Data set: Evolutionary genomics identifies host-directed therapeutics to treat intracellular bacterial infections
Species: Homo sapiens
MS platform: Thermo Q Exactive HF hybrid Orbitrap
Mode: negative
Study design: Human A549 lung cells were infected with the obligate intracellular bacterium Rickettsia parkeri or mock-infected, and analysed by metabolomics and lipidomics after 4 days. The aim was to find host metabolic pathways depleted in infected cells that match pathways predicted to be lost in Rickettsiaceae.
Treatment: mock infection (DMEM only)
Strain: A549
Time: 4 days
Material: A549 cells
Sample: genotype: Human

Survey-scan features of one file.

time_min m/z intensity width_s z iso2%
1.08 130.9925 2.9e5 6 - -
1.08 159.8695 2.0e5 1 - -
1.08 91.0202 2.0e5 2 - -
1.08 113.0085 1.6e5 2 - -
1.08 92.0254 1.5e5 2 - -
1.08 241.1446 1.1e5 4 - -
1.08 127.0400 1.1e5 3 - -
1.09 333.1354 3.2e5 2 - -
1.09 211.1340 1.9e5 3 - -
1.09 193.0869 1.7e5 3 - -
1.09 195.8741 1.5e5 2 - -
1.09 325.1845 1.4e5 3 - -
1.09 121.9130 1.3e5 3 - -
1.09 269.2123 1.1e5 3 - -
1.10 243.8204 1.2e6 1 - -
1.10 278.8285 7.8e5 2 - -
1.10 187.8422 5.4e5 2 - -
1.10 280.8254 5.3e5 2 - -
1.10 222.8112 4.4e5 2 - -
1.10 228.8460 4.0e5 2 - -
1.10 193.8771 4.0e5 2 - -
1.10 186.9036 3.3e5 2 - -
1.10 181.8530 3.1e5 2 - -
1.10 203.9059 3.0e5 2 - -
1.10 230.8430 2.8e5 2 - -
1.10 135.0451 2.8e5 2 - -
1.10 182.8745 2.5e5 2 - -
1.10 184.8482 1.3e5 2 - -
1.10 273.1344 5.9e5 2 - -
1.10 533.2921 5.3e5 2 1 -
1.10 352.1590 4.8e5 2 - -
1.10 236.1054 4.0e5 2 - -
1.10 361.1635 3.3e5 2 1 -
1.10 221.1546 3.2e5 2 - -
1.10 210.8673 2.5e5 2 - -
1.10 407.1690 1.8e5 2 - -
1.10 215.0925 1.8e5 2 - -
1.10 227.1290 1.8e5 8 - -
1.10 523.2635 1.7e5 2 1 -
1.10 185.1183 1.4e5 3 - -
1.10 220.1465 1.3e5 2 - -
1.10 257.1397 1.3e5 3 - -
1.10 116.3265 1.2e5 2 - -
1.10 611.2343 1.1e5 2 - -
1.11 329.1527 5.3e5 2 1 36
1.11 311.1688 2.8e5 4 - -
1.11 197.1184 2.3e5 3 - -
1.11 454.0179 1.3e5 2 - -
1.11 353.0491 1.3e5 2 - -
1.11 456.0150 1.2e5 2 - -
1.11 88.0041 1.1e5 17 - -
1.12 171.1026 4.4e5 3 - -
1.12 353.2005 3.8e5 2 - -
1.12 426.9682 1.6e5 2 - -
1.12 99.9258 1.2e5 15 - -
1.12 117.9286 1.1e5 14 - -
1.13 299.2592 1.2e6 3 1 -
1.13 375.2422 9.0e5 2 1 31
1.13 309.1718 8.5e5 5 1 -
1.13 116.9285 7.6e5 15 - -
1.13 80.9749 5.7e5 134 - -
1.13 221.9029 3.7e5 16 - -
1.13 239.1289 2.4e5 2 - -
1.13 211.0976 2.0e5 3 - -
1.13 194.9886 2.0e5 8 - -
1.13 402.2611 1.7e5 2 - -
1.13 223.9000 1.3e5 16 - -
1.13 213.1133 1.3e5 5 - -
1.13 407.2532 1.2e5 1 - -
1.13 273.0168 1.2e5 15 - -
1.13 256.8220 1.1e5 12 - -
1.14 100.9336 7.2e5 19 - -
1.14 127.0149 2.5e5 3 - -
1.14 82.9720 2.3e5 17 - -
1.14 291.0075 1.6e5 15 - -
1.14 453.2586 1.4e5 2 - -
1.14 183.1026 1.4e5 4 - -
1.14 308.9982 1.1e5 15 - -
1.14 227.0926 1.1e5 3 - -
1.14 213.0154 1.8e5 2 - -
1.14 127.1128 1.1e5 3 - -
1.14 313.2386 1.1e5 3 - -
1.15 229.1445 3.5e5 3 - -
1.15 285.2436 1.4e5 3 - -
1.16 307.2047 5.9e5 3 1 28
1.16 339.2155 5.6e5 3 1 -
1.16 351.2180 4.6e5 2 1 -
1.16 329.1867 2.2e5 3 - -
1.16 396.0929 2.1e5 3 - -
1.16 215.1652 2.0e5 3 - -
1.16 417.1582 1.2e5 3 - -
1.16 67.8074 1.2e5 2 - -
1.16 160.9867 1.1e5 2 - -
1.16 369.9803 1.1e5 2 - -
1.16 412.1563 1.1e5 2 - -
1.16 341.0043 1.0e5 15 - -
1.17 182.0096 7.1e5 2 1 -
1.17 199.0976 4.3e5 3 1 -
1.17 269.2124 1.8e5 3 - -
1.17 434.0667 1.7e5 2 - -
1.17 432.0697 1.5e5 3 - -
1.17 317.2334 1.2e5 2 - -
1.17 221.0820 1.3e6 2 1 -
1.17 311.1866 4.1e5 2 1 -
1.17 163.0401 3.1e5 2 - -
1.17 273.1345 2.0e5 3 - -
1.17 397.2267 1.8e5 2 - -
1.17 209.0042 1.7e5 15 - -
1.17 257.2123 1.6e5 2 - -
1.17 255.0875 1.6e5 2 - -
1.17 479.2840 1.5e5 3 - -
1.17 149.0243 1.5e5 2 - -
1.17 289.0695 1.0e5 2 - -
1.18 285.2073 3.6e5 3 1 -
1.18 197.0820 2.1e5 4 - -
1.18 243.1966 1.6e5 2 - -
1.18 201.1496 1.5e5 3 - -
1.18 259.1187 1.5e5 3 - -
1.18 305.0636 1.2e5 2 - -
1.18 136.0404 1.2e5 2 - -
1.18 211.1340 1.1e5 3 - -
1.18 108.0455 1.1e5 2 - -
1.18 103.0401 1.0e5 10 - -
1.19 205.8397 5.9e5 11 - -
1.19 231.0874 2.3e5 2 - -
1.19 329.2699 1.4e5 2 - -
1.20 215.8685 3.5e5 11 - -
1.20 173.0819 3.0e5 2 - -
1.20 271.1917 2.3e5 2 1 -
1.20 215.1289 1.8e5 2 - -
1.20 254.0307 1.6e5 2 - -
1.20 126.0560 1.2e5 3 - -
1.20 119.9469 1.2e5 8 - -
1.21 134.8652 6.7e5 9 - -
1.21 136.8631 2.7e5 9 - -
1.21 167.0019 2.1e5 3 - -
1.21 141.0557 1.8e5 3 - -
1.21 198.0230 1.7e5 2 - -
1.21 164.9000 1.6e5 2 - -
1.21 143.0713 1.5e5 7 - -
1.21 283.1917 1.4e5 2 - -
1.21 159.0074 1.2e5 8 - -
1.21 149.0374 1.1e5 2 - -
1.21 179.8404 1.1e5 11 - -
1.22 132.8678 9.7e5 9 - -
1.22 270.0257 6.2e5 3 1 -
1.22 252.0734 5.3e5 2 - -
1.22 195.1390 5.0e5 2 - -
1.22 122.0247 1.1e5 14 - -
1.22 185.0819 5.4e5 5 1 -
1.22 257.1760 4.2e5 2 1 -
1.22 257.1396 2.4e5 3 - -
1.22 343.2128 2.2e5 2 - -
1.22 214.9883 1.8e5 2 - -
1.23 225.0170 1.2e6 2 - -
1.23 207.8368 5.7e5 11 - -
1.23 127.0764 5.2e5 3 1 -
1.23 158.8467 3.7e5 11 - -
1.23 146.9874 2.1e5 2 - -
1.23 219.8453 2.0e5 8 - -
1.23 155.0714 2.0e5 3 - -
1.23 253.1448 1.7e5 2 - -
1.23 265.8510 1.7e5 7 - -
1.23 297.8691 1.3e5 11 - -
1.23 258.8190 1.1e5 11 - -
1.24 187.1340 6.3e5 2 - -
1.24 217.8655 2.2e5 11 - -
1.24 226.9949 1.9e5 16 - -
1.24 166.8331 1.9e5 11 - -
1.24 261.8924 1.3e5 11 - -
1.24 299.8662 1.1e5 11 - -
1.24 221.8424 1.1e5 11 - -
1.24 187.8610 5.7e5 12 - -
1.24 185.0506 5.0e5 2 - -
1.24 148.9646 1.7e5 3 - -
1.24 270.2075 1.6e5 2 - -
1.24 407.1876 1.6e5 3 1 -
1.24 265.1422 1.2e5 2 - -
1.24 85.0295 1.2e5 2 - -
1.25 243.1602 1.3e6 3 1 -
1.25 183.0662 3.6e5 3 - -
1.25 171.1026 2.8e5 3 - -
1.25 94.9950 2.5e5 15 - -
1.25 273.1346 2.0e5 4 - -
1.25 241.0106 1.8e5 12 - -
1.25 188.9979 1.3e5 4 - -
1.25 276.9919 1.2e5 16 - -
1.26 187.0976 5.4e5 4 1 -
1.26 259.8162 5.1e5 11 - -
1.26 189.8580 3.7e5 13 - -
1.26 169.0506 3.6e5 3 - -
1.26 385.2532 3.3e5 2 - -
1.26 125.0607 2.6e5 2 - -
1.26 267.8480 1.2e5 7 - -
1.27 159.1026 8.7e5 3 1 -
1.27 284.2232 8.4e5 2 - -
1.27 144.9234 6.0e5 18 - -
1.27 224.8035 4.9e5 3 - -
1.27 235.9261 3.8e5 17 - -
1.27 226.8013 3.2e5 2 - -
